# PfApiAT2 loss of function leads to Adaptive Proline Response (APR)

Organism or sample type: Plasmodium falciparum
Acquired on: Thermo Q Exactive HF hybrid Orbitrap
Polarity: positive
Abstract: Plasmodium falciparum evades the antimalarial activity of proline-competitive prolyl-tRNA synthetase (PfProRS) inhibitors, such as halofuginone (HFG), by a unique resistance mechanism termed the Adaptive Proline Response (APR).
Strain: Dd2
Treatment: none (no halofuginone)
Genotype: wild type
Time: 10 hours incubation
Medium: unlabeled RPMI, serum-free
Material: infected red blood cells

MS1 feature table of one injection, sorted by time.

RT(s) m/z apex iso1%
522 112.006 2.1e6 -
522 94.045 1.3e6 -
522 82.014 1.3e6 -
523 210.196 3.4e6 14
523 124.087 2.5e6 -
523 203.007 1.2e6 12
523 118.065 9.5e5 -
523 123.041 7.9e5 10
523 382.940 2.9e5 -
523 239.016 2.8e5 -
523 86.992 2.8e5 -
523 269.961 2.8e5 -
523 179.990 9.8e5 -
523 286.958 4.7e5 -
523 332.963 3.5e5 -
523 301.150 3.2e5 -
523 71.029 3.1e5 -
523 218.983 7.4e5 23
523 291.976 6.2e5 -
523 94.545 3.5e5 -
523 316.986 3.4e5 27
523 224.989 3.1e5 -
523 94.045 3.0e6 -
523 200.973 3.7e5 -
523 214.100 3.5e5 -
523 91.542 3.2e5 -
524 146.030 2.2e6 13
524 266.016 1.2e6 -
524 100.024 7.8e5 -
524 95.044 4.1e5 -
524 170.046 4.1e5 -
524 152.038 1.5e6 -
524 223.989 1.1e6 -
524 355.979 4.6e5 -
524 83.536 3.9e5 -
524 225.986 3.0e5 -
524 111.010 2.5e6 -
524 82.537 2.3e6 -
524 267.013 1.3e6 17
524 268.960 1.1e6 -
524 111.012 5.8e5 -
524 412.711 4.7e5 -
524 293.970 4.3e5 -
525 94.045 2.7e6 -
525 71.029 3.2e5 -
525 270.958 3.0e5 -
525 82.537 1.8e6 -
525 94.546 3.0e5 -
525 192.062 1.5e6 15
525 172.133 1.1e6 10
525 171.043 5.5e5 8
525 165.113 3.7e5 -
526 176.128 7.5e5 12
526 112.006 1.7e6 -
526 75.100 9.5e5 -
527 276.629 5.2e5 -
527 532.288 2.9e5 24
528 146.117 3.1e6 -
528 196.181 8.7e5 16
528 257.141 7.4e5 21
528 231.097 5.0e5 13
529 226.105 3.0e5 -
529 256.639 2.5e6 -
529 247.634 5.4e5 -
529 288.289 3.0e5 -
530 552.265 4.8e5 -
530 118.086 1.6e6 -
530 124.087 1.4e6 -
530 140.961 3.2e5 -
530 239.106 2.7e6 8
530 404.213 1.2e6 -
530 118.065 8.6e5 -
530 261.088 6.6e5 -
530 277.061 3.9e5 -
530 298.154 3.2e5 -
530 214.099 3.0e5 -
531 262.164 2.5e6 14
532 124.087 1.4e6 -
532 353.219 5.7e5 -
533 214.099 3.5e5 -
533 147.076 4.9e5 -
533 148.133 3.4e5 -
533 541.298 3.4e5 25
533 252.095 1.3e6 13
533 462.232 1.0e6 23
533 368.229 7.2e5 17
533 268.069 3.5e5 16
533 478.206 3.4e5 -
533 186.232 3.3e5 -
535 244.129 1.2e6 12
536 102.128 1.8e6 -
536 147.121 1.0e6 -
536 143.997 2.6e6 -
537 118.065 8.2e5 -
537 214.917 3.9e5 -
537 111.039 2.7e5 -
537 195.968 3.8e5 -
537 498.255 3.4e5 27
537 214.099 3.3e5 -
538 84.960 3.5e6 -
538 232.928 3.4e5 -
539 218.984 2.9e5 -
539 131.118 9.9e5 -
539 146.165 8.7e5 -
539 186.213 4.8e5 -
539 184.094 3.8e5 -
540 102.128 1.8e6 -
540 213.123 1.6e6 -
540 177.957 3.5e5 -
540 248.149 3.1e5 -
540 189.131 2.9e5 -
540 152.947 5.2e5 -
540 165.113 3.1e5 -
540 124.087 1.4e6 -
540 185.023 5.2e5 -
540 122.547 2.8e5 -
540 102.034 2.8e5 -
541 104.107 3.5e6 -
541 208.039 4.6e5 -
541 142.026 2.6e6 -
541 124.087 1.4e6 -
541 189.134 1.1e6 7
542 485.199 4.8e5 -
542 156.042 1.2e6 -
543 119.090 2.7e6 -
543 102.128 1.7e6 -
544 118.082 5.4e5 15
545 270.144 3.7e5 21
545 124.087 1.3e6 -
545 132.121 1.9e6 4
545 146.165 1.1e6 -
545 214.100 3.4e5 -
547 188.074 1.4e6 9
547 139.097 3.6e5 -
547 104.107 3.3e6 6
547 177.134 3.2e6 -
547 309.137 1.8e6 17
547 102.128 1.8e6 -
547 257.147 1.5e6 -
547 164.008 6.9e5 -
548 156.042 2.8e6 6
548 140.068 3.6e6 -
548 104.107 2.9e6 7
548 75.100 9.5e5 -
548 186.213 5.4e5 -
548 235.165 3.2e5 -
549 214.099 3.4e5 -
549 255.145 2.7e5 -
549 142.026 3.3e6 -
549 265.177 1.2e6 14
550 204.069 3.0e5 -
551 325.132 4.4e5 21
551 146.165 1.6e6 -
552 131.118 1.8e6 -
552 146.980 4.8e5 -
553 84.960 1.5e6 -
554 182.985 8.2e5 -
554 118.066 8.4e5 -
554 214.100 3.6e5 -
554 375.223 2.5e6 17
554 84.960 1.3e6 -
555 124.087 1.2e6 -
555 186.213 5.8e5 -
555 75.100 8.2e5 -
556 102.128 1.7e6 -
556 335.063 4.4e5 -
556 107.070 3.9e5 -
556 104.107 2.4e6 -
556 515.225 3.0e5 24
557 292.197 1.6e6 14
557 116.071 1.3e6 -
557 123.056 1.8e6 -
557 214.100 3.3e5 -
558 157.170 5.5e5 -
558 219.082 3.3e5 -
558 177.119 2.8e5 -
558 186.214 4.6e5 -
559 371.212 7.8e5 -
559 214.079 4.2e5 -
559 158.092 2.1e6 9
559 131.129 6.9e5 -
559 157.108 6.6e5 -
559 179.090 5.8e5 -
559 70.065 5.2e5 -
559 259.071 3.5e5 -
559 277.081 3.5e5 -
559 174.857 2.7e5 -
559 144.102 2.8e6 -
559 336.047 3.6e5 -
560 213.075 5.0e5 -
560 130.097 1.6e6 7
560 177.126 3.1e5 -
560 177.123 1.1e6 -
560 70.065 5.1e5 -
560 187.218 2.8e5 -
561 175.113 2.5e6 -
561 124.087 9.6e5 -
561 324.059 5.0e5 -
561 542.068 4.4e5 -
561 156.077 3.5e6 -
562 214.081 4.4e5 -
563 318.213 3.3e6 13
563 332.561 2.3e6 25
563 186.218 1.2e6 -
563 686.097 6.5e5 -
563 214.085 5.7e5 -
563 73.789 3.5e5 -
563 554.292 3.2e5 -
563 132.102 5.3e5 -
563 116.071 2.3e6 -
563 128.071 4.2e5 -
564 166.084 1.0e6 8
564 279.154 8.9e5 16
564 186.213 5.4e5 -
564 145.105 2.8e6 5
564 147.076 4.8e5 -
564 182.058 4.3e5 -
564 260.196 4.1e5 -
564 203.150 2.8e5 -
565 251.096 4.4e5 -
565 214.100 3.1e5 -
565 115.087 1.6e6 -
565 110.071 2.8e6 -
565 511.761 3.0e5 62
565 70.065 7.3e5 -
565 157.074 3.0e5 -
566 157.080 1.9e6 7
566 83.060 4.0e5 -
566 118.086 3.1e6 -
566 110.071 3.1e6 -
566 175.113 2.8e5 -
567 115.087 2.2e6 6
567 186.213 4.8e5 -
567 155.079 2.9e5 -
567 147.113 1.9e6 -
567 86.096 1.2e6 -
567 130.086 1.1e6 -
567 490.250 5.5e5 25
567 187.218 2.9e5 -
568 142.026 1.5e6 -
568 86.096 2.9e6 -
569 116.071 3.3e6 -
569 84.081 7.5e5 -
569 131.089 6.3e5 -
569 214.099 3.3e5 -
570 112.051 4.8e5 -
570 103.123 2.4e6 -
571 116.071 2.9e6 -
571 417.197 2.0e6 24
571 178.058 1.5e6 -
571 227.114 1.2e6 11
571 439.179 2.9e5 -
571 146.165 2.4e6 -
571 145.133 3.3e5 -
571 308.064 3.2e5 -
572 110.071 3.3e6 6
572 194.032 4.3e5 -
572 186.214 4.0e5 -
572 70.065 2.9e5 -
572 163.144 2.8e5 -
572 101.107 3.9e5 -
573 255.145 1.7e6 12
573 191.076 8.2e5 -
573 129.102 3.4e6 7
573 279.154 2.7e5 -
573 332.150 4.6e5 -
573 73.078 2.9e5 -
574 347.121 1.6e6 -
574 104.107 1.4e6 -
574 148.110 1.1e6 -
574 231.065 7.0e5 -
574 186.214 3.7e5 -
574 311.170 3.6e5 -
574 148.118 3.4e5 -
574 85.084 3.0e5 -
574 348.124 2.8e5 -
575 291.155 5.1e5 -
575 268.163 3.8e5 -
575 185.069 2.7e5 -
575 204.134 8.2e5 14
575 226.116 5.5e5 -
575 186.213 4.2e5 -
575 246.181 3.0e6 11
576 384.187 2.2e6 -
576 235.080 1.8e6 10
578 251.054 6.0e5 -
578 385.191 3.6e5 -
578 124.087 8.2e5 -
578 75.100 7.3e5 -
578 186.213 5.3e5 -
579 319.072 7.9e5 -
579 203.150 9.0e5 -
579 203.139 6.4e5 13
580 229.154 3.3e6 11
581 214.100 5.8e5 -
581 141.066 4.1e5 -
581 320.132 3.8e5 14
581 298.150 1.1e6 13
582 186.213 5.0e5 -
583 130.086 1.2e6 -
583 110.071 3.2e5 -
583 146.165 1.8e6 -
584 124.087 8.7e5 -
584 186.214 5.0e5 -
584 285.144 4.2e5 -
584 89.107 2.2e6 -
585 144.102 2.2e6 8
586 102.128 1.7e6 -
586 186.213 5.8e5 -
586 214.079 3.9e5 -
586 124.087 8.2e5 -
586 234.145 7.5e5 11
587 141.958 1.6e6 4
588 146.165 1.7e6 -
589 302.152 3.8e5 35
589 124.087 7.8e5 -
590 142.026 8.9e5 -
590 107.070 4.7e5 -
591 123.056 2.4e6 -
591 355.172 3.4e5 -
591 186.232 3.8e5 -
591 72.081 2.2e6 -
592 161.128 2.4e6 9
592 118.086 1.8e6 -
592 187.218 2.8e5 -
592 125.986 1.6e6 -
592 266.109 1.2e6 -
592 123.069 4.3e5 -
593 214.100 3.6e5 -
593 133.059 3.3e5 -
593 214.081 3.5e5 -
594 124.087 8.1e5 -
594 267.118 8.1e5 -
594 251.629 7.1e5 -
594 267.127 4.5e5 -
594 187.218 3.0e5 -
594 157.133 3.3e5 -
594 174.160 3.5e6 -
594 262.139 2.2e6 -
595 72.081 1.6e6 -
595 156.149 2.8e5 -
595 219.134 1.7e6 13
595 118.065 1.0e6 -
595 75.100 7.0e5 -
595 175.163 2.9e5 -
596 102.128 1.6e6 -
596 376.255 6.0e5 23
596 114.092 4.1e5 -
597 72.081 2.1e6 -
597 118.086 1.8e6 -
598 262.645 1.1e6 27
598 72.081 2.0e6 -
598 239.139 9.2e5 -
598 524.283 3.3e5 -
598 216.095 2.8e5 -
599 143.997 4.9e5 -
600 102.128 1.8e6 -
600 124.087 7.7e5 9
600 212.121 2.8e5 -
600 275.207 1.4e6 -
600 362.758 8.0e5 37
600 242.175 2.8e5 43
601 205.118 3.1e5 -
601 171.149 1.6e6 -
601 517.261 4.0e5 -
601 72.081 2.3e6 -
601 123.056 1.5e6 -
601 277.158 5.2e5 -
602 118.087 1.8e6 -
602 214.100 4.2e5 -
602 246.181 2.9e5 15
602 259.134 4.0e5 32
602 146.165 1.9e6 -
602 200.176 5.0e5 -
603 102.128 1.5e6 -
603 159.969 1.7e6 4
603 113.964 4.3e5 -
603 139.963 3.0e5 -
603 186.981 2.8e5 -
603 72.081 2.2e6 -
603 84.960 6.2e5 -
603 89.060 2.9e5 -
604 102.128 1.5e6 -
605 223.634 1.6e6 20
605 143.959 4.7e5 -
605 286.104 5.1e5 -
605 446.260 4.5e5 25
605 186.213 5.4e5 -
605 242.158 2.8e5 -
606 214.079 4.4e5 -
606 102.128 1.7e6 -
606 241.154 2.1e6 -
607 146.165 2.2e6 -
607 123.056 1.4e6 -
607 104.107 7.0e5 -
607 124.087 7.1e5 -
608 118.086 2.2e6 -
608 272.171 1.3e6 13
608 136.589 5.3e5 -
609 131.162 6.2e5 -
